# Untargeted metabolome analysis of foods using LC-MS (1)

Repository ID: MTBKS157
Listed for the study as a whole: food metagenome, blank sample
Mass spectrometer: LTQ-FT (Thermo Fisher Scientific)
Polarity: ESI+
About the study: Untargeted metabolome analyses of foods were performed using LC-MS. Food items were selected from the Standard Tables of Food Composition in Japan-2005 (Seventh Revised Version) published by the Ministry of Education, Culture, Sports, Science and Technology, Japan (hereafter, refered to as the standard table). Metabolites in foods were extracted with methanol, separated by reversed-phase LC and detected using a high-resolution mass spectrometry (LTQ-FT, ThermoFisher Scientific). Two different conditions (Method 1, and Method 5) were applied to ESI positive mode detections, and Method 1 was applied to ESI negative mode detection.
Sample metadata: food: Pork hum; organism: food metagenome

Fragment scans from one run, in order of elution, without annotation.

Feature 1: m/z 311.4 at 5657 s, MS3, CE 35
'106.1': 19, '210.2': 5, '229.2': 7, '293.6': 100

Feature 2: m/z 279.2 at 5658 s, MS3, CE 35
'123.1': 7, '137.0': 8, '163.1': 9, '165.1': 13, '179.1': 8, '209.1': 8, '221.1': 8, '233.2': 8, '243.2': 36, '261.2': 100

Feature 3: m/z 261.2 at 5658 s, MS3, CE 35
'95.1': 36, '104.0': 75, '122.9': 38, '145.3': 15, '175.1': 54, '177.0': 82, '187.2': 66, '189.1': 11, '214.9': 59, '243.2': 100

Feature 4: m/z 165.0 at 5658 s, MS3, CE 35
'129.0': 25, '146.9': 100

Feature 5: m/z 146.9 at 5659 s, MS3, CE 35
'69.0': 100, '100.8': 2, '129.0': 67

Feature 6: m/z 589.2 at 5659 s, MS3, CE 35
'528.8': 1, '533.5': 2, '543.3': 100, '544.3': 6, '545.3': 16, '547.2': 4, '571.3': 1, '574.2': 69, '575.3': 3

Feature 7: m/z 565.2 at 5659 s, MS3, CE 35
'493.0': 6, '494.2': 6, '506.3': 100, '507.3': 38, '535.3': 11, '536.3': 3, '547.4': 8, '548.2': 6, '550.3': 5, '565.3': 29

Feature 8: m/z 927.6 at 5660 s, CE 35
'464.3': 100, '572.0': 19, '618.0': 4, '659.4': 20, '712.7': 3, '838.5': 13, '852.6': 3, '877.3': 41, '893.5': 5, '908.9': 4

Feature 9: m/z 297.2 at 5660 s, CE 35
'170.9': 4, '239.1': 2, '243.3': 2, '261.3': 4, '279.2': 100

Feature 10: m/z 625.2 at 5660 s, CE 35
'534.4': 7, '547.4': 29, '552.3': 35, '553.3': 11, '565.3': 100, '566.3': 45, '567.4': 53, '589.2': 67, '607.3': 19, '610.3': 8

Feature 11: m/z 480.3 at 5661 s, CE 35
'177.8': 25, '184.2': 43, '313.4': 22, '342.2': 11, '413.0': 52, '429.0': 8, '431.7': 12, '461.9': 43, '463.0': 100, '466.1': 46

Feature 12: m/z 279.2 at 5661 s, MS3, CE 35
'123.1': 6, '126.9': 6, '135.0': 6, '151.2': 10, '165.1': 16, '203.2': 9, '221.1': 9, '237.4': 15, '243.2': 21, '261.2': 100

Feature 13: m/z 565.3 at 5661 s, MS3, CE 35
'492.3': 5, '493.3': 13, '494.3': 2, '506.2': 100, '507.3': 27, '535.3': 8, '547.3': 12, '548.4': 2, '550.1': 4, '565.3': 22

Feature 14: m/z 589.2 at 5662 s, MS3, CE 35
'201.0': 1, '495.9': 1, '529.3': 5, '535.3': 1, '543.3': 100, '544.5': 3, '545.4': 8, '561.3': 2, '574.3': 46, '575.3': 5

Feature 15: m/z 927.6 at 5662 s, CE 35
'444.5': 30, '464.4': 59, '639.3': 36, '670.6': 64, '699.1': 28, '781.3': 100

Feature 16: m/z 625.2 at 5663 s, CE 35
'543.3': 5, '547.3': 24, '552.3': 46, '553.3': 9, '565.3': 100, '566.4': 44, '567.3': 50, '589.3': 93, '607.2': 25, '610.4': 7

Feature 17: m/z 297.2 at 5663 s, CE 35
'152.8': 2, '171.0': 4, '196.9': 2, '239.1': 3, '243.2': 2, '261.3': 5, '279.2': 100

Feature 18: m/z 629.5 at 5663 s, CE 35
'515.7': 32, '551.3': 16, '555.7': 11, '556.5': 32, '569.3': 19, '570.4': 28, '571.3': 12, '593.3': 61, '594.2': 14, '611.4': 100

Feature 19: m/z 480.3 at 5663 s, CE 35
'177.2': 41, '184.1': 100, '240.2': 57, '282.4': 50, '335.5': 76, '405.3': 20, '445.3': 56, '462.2': 88, '462.8': 65, '480.4': 45

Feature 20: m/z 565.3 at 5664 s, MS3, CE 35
'493.3': 13, '506.2': 100, '507.3': 37, '516.2': 4, '519.9': 5, '535.2': 8, '536.1': 8, '547.4': 9, '551.4': 5, '565.4': 29

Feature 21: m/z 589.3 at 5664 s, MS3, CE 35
'527.9': 4, '530.1': 1, '543.3': 100, '544.4': 8, '545.4': 17, '547.4': 1, '559.3': 1, '574.3': 60, '575.3': 3

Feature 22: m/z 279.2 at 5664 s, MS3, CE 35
'163.2': 7, '165.0': 9, '169.0': 9, '182.9': 7, '203.2': 7, '221.3': 13, '223.1': 8, '237.2': 15, '243.2': 35, '261.1': 100

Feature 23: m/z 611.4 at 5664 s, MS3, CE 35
'457.5': 11, '519.6': 11, '537.2': 7, '547.6': 7, '551.1': 8, '555.5': 32, '570.4': 6, '575.7': 7, '593.4': 100, '594.1': 8

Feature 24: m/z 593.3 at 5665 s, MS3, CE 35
'218.5': 9, '532.6': 21, '535.5': 9, '547.3': 100, '548.1': 34, '549.1': 24, '551.4': 5, '575.3': 9, '578.4': 49, '579.5': 15

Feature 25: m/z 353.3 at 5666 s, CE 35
'129.0': 1, '161.2': 2, '241.4': 3, '243.3': 2, '261.2': 14, '263.4': 1, '310.0': 1, '321.1': 2, '335.3': 100, '353.5': 2

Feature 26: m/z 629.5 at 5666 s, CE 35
'515.5': 12, '551.3': 18, '555.5': 9, '556.3': 16, '569.2': 12, '570.2': 31, '571.2': 5, '593.3': 47, '594.2': 28, '611.5': 100

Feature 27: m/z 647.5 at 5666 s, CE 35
'209.2': 6, '335.9': 8, '364.3': 7, '443.6': 5, '493.3': 9, '513.5': 8, '537.5': 4, '589.7': 12, '611.7': 22, '629.5': 100

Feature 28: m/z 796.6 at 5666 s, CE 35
'240.9': 4, '433.5': 5, '489.5': 3, '503.4': 3, '529.7': 4, '665.9': 14, '722.4': 4, '746.4': 14, '758.1': 5, '778.3': 100

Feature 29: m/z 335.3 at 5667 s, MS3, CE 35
'149.2': 5, '179.2': 6, '185.0': 6, '221.2': 5, '240.4': 6, '241.2': 14, '243.3': 6, '259.3': 17, '277.3': 100, '317.4': 33

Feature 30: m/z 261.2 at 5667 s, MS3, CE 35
'135.1': 8, '148.8': 6, '153.2': 38, '159.0': 34, '233.0': 72, '243.1': 100
